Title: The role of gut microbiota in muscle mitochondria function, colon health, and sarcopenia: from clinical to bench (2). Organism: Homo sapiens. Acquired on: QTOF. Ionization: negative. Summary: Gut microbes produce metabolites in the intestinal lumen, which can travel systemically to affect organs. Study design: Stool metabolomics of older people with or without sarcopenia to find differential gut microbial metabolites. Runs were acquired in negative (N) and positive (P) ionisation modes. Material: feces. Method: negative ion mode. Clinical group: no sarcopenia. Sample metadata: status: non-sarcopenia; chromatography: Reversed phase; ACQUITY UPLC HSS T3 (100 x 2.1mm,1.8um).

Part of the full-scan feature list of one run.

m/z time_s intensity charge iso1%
159.919 707 3.1e2 - -
469.167 709 5.5e2 - -
499.915 709 6.2e2 - -
243.916 709 4.0e2 - -
393.276 710 8.3e2 - -
79.958 710 2.8e2 - -
114.989 712 3.8e2 - -
226.977 713 8.1e2 - -
234.819 714 3.9e2 - -
284.931 715 7.0e2 - -
520.908 716 9.4e2 - -
268.953 717 8.8e2 - -
249.963 717 4.5e2 - -
514.891 719 1.1e3 - -
60.988 720 5.8e2 - -
634.888 721 5.9e2 - -
529.866 721 6.7e2 - -
363.941 722 9.2e2 - -
174.967 723 3.7e2 - -
201.906 724 1.3e3 - -
197.962 724 9.9e2 - -
390.227 724 9.2e2 - -
103.977 724 8.6e2 - -
119.947 724 6.1e2 - -
485.281 724 5.2e2 - -
84.939 724 3.7e2 - -
366.225 725 6.6e2 - -
97.931 725 6.0e2 - -
453.335 725 5.5e2 - -
79.958 725 5.4e2 - -
381.172 725 4.4e2 - -
307.263 725 3.9e2 - -
786.838 725 3.1e2 - -
639.553 725 5.7e2 - -
101.002 726 1.4e3 - -
138.019 726 5.4e2 - -
255.232 726 1.1e3 - -
279.232 726 1.0e3 - -
415.305 726 7.8e2 - -
156.991 726 6.9e2 - -
337.234 726 6.9e2 - -
361.235 726 6.1e2 - -
181.072 726 3.6e2 - -
381.008 727 1.1e3 - -
283.259 728 3.3e2 - -
441.017 728 1.3e3 1 32
439.236 728 8.5e2 - -
254.997 728 3.5e2 - -
157.035 729 1.1e3 - -
346.011 729 1.0e3 - -
599.004 729 9.0e2 - -
361.988 729 7.4e2 - -
269.248 729 7.3e2 - -
597.224 729 4.5e2 - -
520.994 729 4.1e2 - -
363.004 729 3.3e2 - -
674.991 729 1.2e3 - -
756.993 729 7.3e2 - -
334.975 729 6.7e2 - -
412.985 729 5.4e2 - -
354.939 729 3.7e2 - -
618.974 729 3.7e2 - -
772.970 730 1.3e3 - -
536.972 730 1.2e3 1 32
848.956 730 9.0e2 - -
554.945 730 6.7e2 - -
694.960 730 5.8e2 - -
129.024 730 5.5e2 - -
634.951 730 4.3e2 - -
930.961 730 4.3e2 - -
428.962 730 3.8e2 - -
774.967 730 3.5e2 - -
712.934 730 2.9e2 - -
708.940 730 1.2e3 - -
790.943 730 8.4e2 - -
866.928 730 6.1e2 - -
710.936 730 6.0e2 - -
792.938 730 4.7e2 - -
652.923 730 3.6e2 - -
492.961 730 3.2e2 - -
472.968 730 2.5e2 - -
174.993 731 1.0e3 - -
414.928 731 9.5e2 - -
632.955 731 9.4e2 - -
474.967 731 9.2e2 - -
368.922 731 8.3e2 - -
156.982 731 8.0e2 - -
175.962 731 7.7e2 - -
238.969 731 7.2e2 - -
386.892 731 5.4e2 - -
568.926 731 4.8e2 - -
650.932 731 4.2e2 - -
396.957 731 4.1e2 - -
236.925 731 4.1e2 - -
457.997 731 3.9e2 - -
177.957 731 3.9e2 - -
395.939 731 3.3e2 - -
510.906 731 3.1e2 - -
370.919 731 7.8e2 - -
377.966 731 7.3e2 - -
